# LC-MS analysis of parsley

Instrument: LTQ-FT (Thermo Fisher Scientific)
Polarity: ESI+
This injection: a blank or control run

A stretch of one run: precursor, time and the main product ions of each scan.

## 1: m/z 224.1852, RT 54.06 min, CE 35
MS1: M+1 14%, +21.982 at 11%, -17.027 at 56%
- Dominant: 207.1287 / 182.8920
- Major: 208.0781
- Minor: 206.2361

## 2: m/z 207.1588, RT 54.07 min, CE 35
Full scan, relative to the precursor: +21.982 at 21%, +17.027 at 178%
- Dominant: 150.9637 / 132.9320
- Major: 145.0725 / 88.9153
- Minor: 188.9579

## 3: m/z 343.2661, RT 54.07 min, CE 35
- Dominant: 325.1472

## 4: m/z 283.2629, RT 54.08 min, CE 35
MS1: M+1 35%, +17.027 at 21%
- Dominant: 265.1643
- Major: 247.2460 / 135.0195 / 94.9463 / 109.0248
- Minor: 149.0249 / 123.0671 / 163.0930 / 151.1460 / 208.9940 / 169.0280 / 225.1342 / 111.1112 / 80.9541

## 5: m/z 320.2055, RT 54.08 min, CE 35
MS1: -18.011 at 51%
- Dominant: 303.1188 / 302.3683
- Major: 284.9558 / 278.7867 / 257.0293 / 185.0251 / 284.1139 / 260.9254 / 243.0891 / 168.9416 / 271.1958
- Minor: 236.8964 / 139.0528 / 112.9129

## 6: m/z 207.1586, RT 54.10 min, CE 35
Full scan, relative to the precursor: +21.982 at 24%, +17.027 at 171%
- Dominant: 151.0090 / 133.0443
- Major: 145.0887 / 88.9073
- Minor: 189.1483

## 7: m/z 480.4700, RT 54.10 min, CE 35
- Dominant: 434.7564 / 462.3199 / 320.1669
- Major: 463.3189 / 445.2330 / 283.1673 / 418.4500 / 298.8152 / 389.9055 / 171.0939 / 422.9183 / 417.7721 / 350.2901 / 358.2375

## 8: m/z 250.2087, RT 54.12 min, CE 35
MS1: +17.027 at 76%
- Dominant: 232.1465 / 174.1143 / 208.9633
- Major: 233.1105 / 204.0838 / 136.0810
- Minor: 114.9869 / 226.7898 / 191.0673 / 176.0589 / 172.1923 / 170.1418 / 117.8588 / 152.8893

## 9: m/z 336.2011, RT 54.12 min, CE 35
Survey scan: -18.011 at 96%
- Dominant: 318.9793 / 317.9966
- Major: 123.0084 / 294.8832 / 291.1080 / 301.2235
- Minor: 307.8824 / 277.0334 / 115.0185 / 100.9963 / 169.0182 / 260.1245 / 98.9470 / 150.9542

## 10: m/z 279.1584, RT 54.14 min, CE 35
- Dominant: 204.8237
- Major: 149.0422 / 261.2177 / 221.1600
- Minor: 204.2095 / 235.0717 / 233.0366 / 243.2204 / 203.1329 / 251.0756 / 207.1336 / 201.0539 / 94.9656

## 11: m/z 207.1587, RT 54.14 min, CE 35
- Dominant: 150.9948 / 133.0297
- Major: 145.0941 / 88.9787
- Minor: 189.1501

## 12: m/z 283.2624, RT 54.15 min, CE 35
- Dominant: 265.1831
- Major: 247.2469 / 95.0391 / 109.0536 / 149.0838
- Minor: 135.0854 / 123.1273 / 163.0894 / 209.0167 / 267.0806 / 165.0922 / 177.0687 / 120.9694 / 137.0462

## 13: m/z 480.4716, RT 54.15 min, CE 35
- Dominant: 462.2948 / 422.9806 / 417.3646
- Major: 392.4277 / 421.2583 / 388.8306 / 452.2915 / 439.2174 / 406.3301 / 299.0397 / 427.0077 / 444.2023 / 363.3016 / 271.1382

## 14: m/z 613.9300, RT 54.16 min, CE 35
- Dominant: 596.8033 / 425.1339 / 511.2772 / 593.6330 / 596.2031
- Major: 576.5594 / 503.3365 / 598.2155 / 358.1448 / 577.5211 / 410.1359 / 433.8939 / 519.7135 / 383.0109

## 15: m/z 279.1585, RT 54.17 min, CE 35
- Dominant: 204.7946
- Major: 261.1567 / 149.0626
- Minor: 221.0400 / 167.0412 / 190.9475 / 237.1172 / 237.9733 / 161.0559 / 121.0523 / 234.8574

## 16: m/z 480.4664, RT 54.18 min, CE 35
- Dominant: 462.2288
- Major: 438.8744 / 421.1718 / 448.9744 / 257.1817 / 463.3466 / 435.9884 / 452.5381
- Minor: 399.1214 / 437.1349 / 459.9284 / 440.1800 / 408.8860 / 445.3398

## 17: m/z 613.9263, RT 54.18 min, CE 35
- Dominant: 441.3347 / 596.0848
- Major: 511.6069 / 498.5372 / 339.1411 / 515.2513 / 549.5970 / 553.3234 / 596.8427 / 225.0095 / 573.1962 / 415.3830 / 437.8941 / 552.1836

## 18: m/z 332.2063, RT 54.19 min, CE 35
- Dominant: 314.9676 / 314.0519
- Major: 268.9107 / 296.2741
- Minor: 297.0171 / 226.9358 / 291.1542 / 285.0371 / 251.2004 / 283.1942 / 323.3523 / 182.9795 / 272.2851 / 274.0263

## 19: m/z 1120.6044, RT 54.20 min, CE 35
- Dominant: 1076.5670
- Major: 877.8152 / 1011.8689 / 765.9750

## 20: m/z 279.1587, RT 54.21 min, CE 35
- Dominant: 204.8932
- Major: 148.9231 / 261.1533
- Minor: 221.1344 / 167.0619 / 234.8720 / 263.2271 / 219.1128 / 243.2879 / 169.0103 / 237.9871 / 190.9698 / 250.8169 / 134.9738

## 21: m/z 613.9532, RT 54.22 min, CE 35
- Dominant: 596.7488 / 341.2664 / 595.3582 / 560.2002 / 357.2712 / 327.2681 / 521.3265 / 455.9089 / 427.5060 / 556.3214 / 486.2457 / 376.2928
- Major: 552.9555 / 570.0320

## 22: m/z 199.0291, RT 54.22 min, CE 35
- Dominant: 97.0138 / 82.9461 / 157.9248 / 111.0403 / 92.9994 / 107.0441 / 121.0152 / 181.1767 / 81.0245 / 68.9468 / 94.9812
- Major: 100.0093 / 114.0688 / 128.0382

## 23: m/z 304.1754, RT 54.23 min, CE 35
- Dominant: 287.0464 / 286.1085
- Major: 268.9542 / 262.9811
- Minor: 241.1565 / 226.8786 / 181.1327 / 209.0504 / 183.0082 / 255.3100 / 272.7661 / 168.8647 / 262.0620 / 124.9667

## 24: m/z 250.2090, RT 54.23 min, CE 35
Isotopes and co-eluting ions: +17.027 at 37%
- Dominant: 174.0629 / 173.1529
- Major: 231.9809 / 209.0105 / 116.0958 / 114.9431 / 233.0597
- Minor: 191.2470 / 208.1048 / 152.0238 / 199.1000 / 123.9574 / 239.7626 / 222.1516

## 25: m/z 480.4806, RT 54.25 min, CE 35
- Dominant: 462.2591 / 463.4000 / 421.2137
- Major: 434.3866 / 435.1624 / 312.2593 / 427.4571 / 403.2506 / 394.1228 / 437.3093 / 363.3090
- Minor: 279.0835 / 438.7844 / 255.2243

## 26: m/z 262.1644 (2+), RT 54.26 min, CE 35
- Dominant: 226.8881 / 243.9653
- Major: 245.0959 / 226.1844 / 205.9908 / 221.1942
- Minor: 116.0464 / 187.9812 / 170.9469 / 216.1977 / 220.4621 / 184.7835 / 247.1265 / 202.2896

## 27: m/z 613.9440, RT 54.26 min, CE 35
- Dominant: 520.0546 / 455.3584 / 210.9633 / 596.4272 / 375.3288 / 568.0643 / 553.1417
- Major: 483.0311 / 525.5886 / 393.1100 / 499.8421 / 336.3658 / 237.1413 / 353.0630

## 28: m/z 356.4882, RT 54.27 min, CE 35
- Dominant: 338.2451
- Major: 339.2370
- Minor: 314.9562 / 227.1918 / 321.2629

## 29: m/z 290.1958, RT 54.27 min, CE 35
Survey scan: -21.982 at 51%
- Dominant: 272.9432
- Major: 272.3186 / 169.0344 / 255.1681 / 227.2153
- Minor: 240.8284 / 244.3016 / 190.1052 / 125.0920 / 136.9385

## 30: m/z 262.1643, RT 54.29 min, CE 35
- Dominant: 226.7572 / 244.9514 / 244.1715
- Major: 206.1951 / 220.9317 / 202.9748 / 226.1521
- Minor: 185.0657 / 188.0093 / 98.9387 / 209.0995 / 216.9837 / 167.0855 / 216.0047

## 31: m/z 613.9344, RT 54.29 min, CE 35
- Dominant: 597.2477 / 572.3557 / 595.9850 / 482.4419 / 468.8829 / 411.4039
- Major: 554.1131 / 537.7864 / 513.5270 / 594.9272 / 528.6017 / 483.5239 / 467.1602 / 559.7143

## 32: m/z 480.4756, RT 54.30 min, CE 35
- Dominant: 462.2230
- Major: 463.1424 / 437.1124 / 427.2843 / 349.1493 / 281.2969 / 421.0531 / 381.2515
- Minor: 168.9941 / 316.7657 / 439.0099 / 167.1277 / 192.1679 / 445.0288

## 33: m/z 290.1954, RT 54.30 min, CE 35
- Dominant: 272.9348
- Major: 272.0994
- Minor: 254.9686 / 226.2859 / 227.1155 / 209.1124 / 275.1248 / 199.0167

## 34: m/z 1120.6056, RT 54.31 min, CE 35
- Dominant: 777.9406 / 1073.3201 / 1071.0697
- Major: 566.2639 / 1054.4974 / 1079.9779

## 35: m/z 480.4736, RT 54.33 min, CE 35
- Dominant: 462.1041
- Major: 439.0094 / 435.2072 / 444.3940 / 301.0009 / 406.0472 / 445.0373 / 437.2506 / 448.7119 / 400.2744 / 421.2160
- Minor: 335.0849 / 359.1401 / 246.1133

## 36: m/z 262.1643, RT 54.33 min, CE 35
- Dominant: 244.2004 / 245.1490
- Major: 184.9081 / 206.0064 / 209.0269
- Minor: 115.8833 / 221.7538 / 253.9113 / 203.0038 / 234.2478 / 247.1028 / 172.0913 / 144.1234 / 196.7693

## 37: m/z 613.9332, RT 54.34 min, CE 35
- Dominant: 523.4144 / 391.2997 / 595.1177 / 425.4398
- Major: 527.1542 / 596.4418 / 551.0618 / 408.9758 / 485.4561 / 567.6220 / 367.0869 / 555.1347 / 281.3480 / 534.7378

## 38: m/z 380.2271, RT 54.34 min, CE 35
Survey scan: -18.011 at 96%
- Dominant: 362.2011 / 363.1777
- Major: 344.2214
- Minor: 143.0182 / 337.1984 / 319.6775 / 265.9098 / 355.1703 / 166.0574 / 348.1786 / 341.2010 / 345.0588 / 306.0002 / 217.8445

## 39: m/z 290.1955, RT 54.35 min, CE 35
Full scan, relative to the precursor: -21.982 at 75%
- Dominant: 272.9605
- Major: 226.9247 / 272.1077 / 169.1032
- Minor: 249.1414 / 185.2307 / 148.1878 / 181.1175 / 113.0786 / 245.1996 / 127.0086

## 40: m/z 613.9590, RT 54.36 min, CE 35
- Dominant: 567.7056 / 595.6255 / 485.1216 / 437.9593 / 501.4116
- Major: 569.6836 / 180.8847 / 355.3055 / 580.2447 / 306.0263 / 558.3316 / 278.3105 / 267.0956 / 457.3553

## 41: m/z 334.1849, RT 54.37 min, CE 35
- Dominant: 316.9943
- Major: 316.3005 / 299.0316 / 271.1422 / 298.2134 / 257.1914 / 288.1402
- Minor: 303.1601 / 293.0824 / 235.0870 / 198.8743 / 115.0411 / 171.0004 / 168.9308

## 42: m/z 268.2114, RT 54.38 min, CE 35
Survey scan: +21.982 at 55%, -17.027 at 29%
- Dominant: 251.2431
- Major: 250.1915 / 226.7986

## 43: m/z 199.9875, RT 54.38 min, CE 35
- Dominant: 158.9010
- Minor: 182.1840 / 96.9569 / 181.1844

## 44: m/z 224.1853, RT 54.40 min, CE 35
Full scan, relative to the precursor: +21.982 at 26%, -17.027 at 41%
- Dominant: 207.0527 / 182.8526
- Minor: 208.0897 / 206.1058

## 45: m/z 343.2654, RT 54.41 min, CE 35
- Dominant: 325.2354
- Minor: 255.1043

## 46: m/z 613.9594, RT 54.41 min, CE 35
- Dominant: 595.2268 / 602.4407
- Major: 355.3186 / 607.9604 / 596.2140 / 369.2446 / 511.9470 / 483.3463 / 552.2733 / 428.4493 / 295.1311 / 441.7170 / 556.4399
- Minor: 482.1855

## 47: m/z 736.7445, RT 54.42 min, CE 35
- Dominant: 728.5236 / 635.2310 / 690.9930
- Major: 718.3873 / 621.0217 / 674.8259 / 577.2947

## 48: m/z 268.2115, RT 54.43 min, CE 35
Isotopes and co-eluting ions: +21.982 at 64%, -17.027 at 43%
- Dominant: 251.2037
- Major: 250.2019 / 227.0308

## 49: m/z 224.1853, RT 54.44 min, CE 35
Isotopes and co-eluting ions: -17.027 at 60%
- Dominant: 207.0711 / 182.9048
- Major: 208.0978

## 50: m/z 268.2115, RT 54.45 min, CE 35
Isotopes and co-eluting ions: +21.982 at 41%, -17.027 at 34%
- Dominant: 251.0972
- Major: 226.7510
- Minor: 195.8988

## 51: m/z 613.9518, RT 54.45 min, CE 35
- Dominant: 579.3229 / 554.9424 / 595.8809 / 504.3024
- Major: 539.5617 / 597.4986 / 540.2044 / 571.1617 / 396.2235 / 483.4019 / 452.2150 / 546.9274 / 443.1591 / 356.2440

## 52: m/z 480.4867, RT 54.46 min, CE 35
- Dominant: 462.2002 / 417.1257 / 445.0599 / 463.2436
- Major: 471.0461 / 293.0204 / 407.4213 / 399.2746 / 392.1977 / 413.0526 / 443.4255 / 435.2148 / 222.9939
- Minor: 393.3493

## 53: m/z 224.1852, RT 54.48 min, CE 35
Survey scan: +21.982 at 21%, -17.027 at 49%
- Dominant: 207.0570 / 182.9235
- Major: 208.0696

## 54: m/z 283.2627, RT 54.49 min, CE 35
- Dominant: 265.2456
- Major: 247.2713
- Minor: 135.1312 / 149.0691 / 94.8595 / 109.0073 / 123.0560 / 177.1652 / 191.0102 / 241.0862 / 154.9747 / 225.1353 / 121.0055 / 92.9630

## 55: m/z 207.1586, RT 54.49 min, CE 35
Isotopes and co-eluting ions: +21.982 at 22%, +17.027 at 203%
- Dominant: 151.0523 / 133.0484
- Major: 145.0568 / 88.9947
- Minor: 189.1311

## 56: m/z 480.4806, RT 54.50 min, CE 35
- Dominant: 463.0559 / 445.1918
- Major: 462.2639 / 436.2504 / 434.1486 / 435.1223 / 357.2428 / 360.9498 / 220.1486 / 195.0100 / 416.9152 / 470.3827 / 371.2265 / 189.1283

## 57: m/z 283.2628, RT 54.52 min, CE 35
- Dominant: 265.1265
- Major: 247.2118 / 94.9880 / 135.0710
- Minor: 109.0097 / 195.0866 / 266.0844 / 240.9972 / 177.1054 / 123.0999 / 149.0906 / 163.0937 / 155.0648 / 151.0601

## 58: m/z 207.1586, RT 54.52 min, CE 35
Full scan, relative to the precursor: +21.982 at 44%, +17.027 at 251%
- Dominant: 151.0861
- Major: 133.0050 / 145.0423 / 88.9449
- Minor: 188.9895

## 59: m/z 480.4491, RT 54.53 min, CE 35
- Dominant: 463.1948
- Major: 462.3769 / 423.0661 / 445.5179 / 439.0570 / 417.3109 / 168.0042 / 180.0487 / 461.2143
- Minor: 349.3767 / 293.0382 / 382.1913 / 279.3231 / 437.2178

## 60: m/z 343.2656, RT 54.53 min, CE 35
- Dominant: 325.2499
- Minor: 307.2814
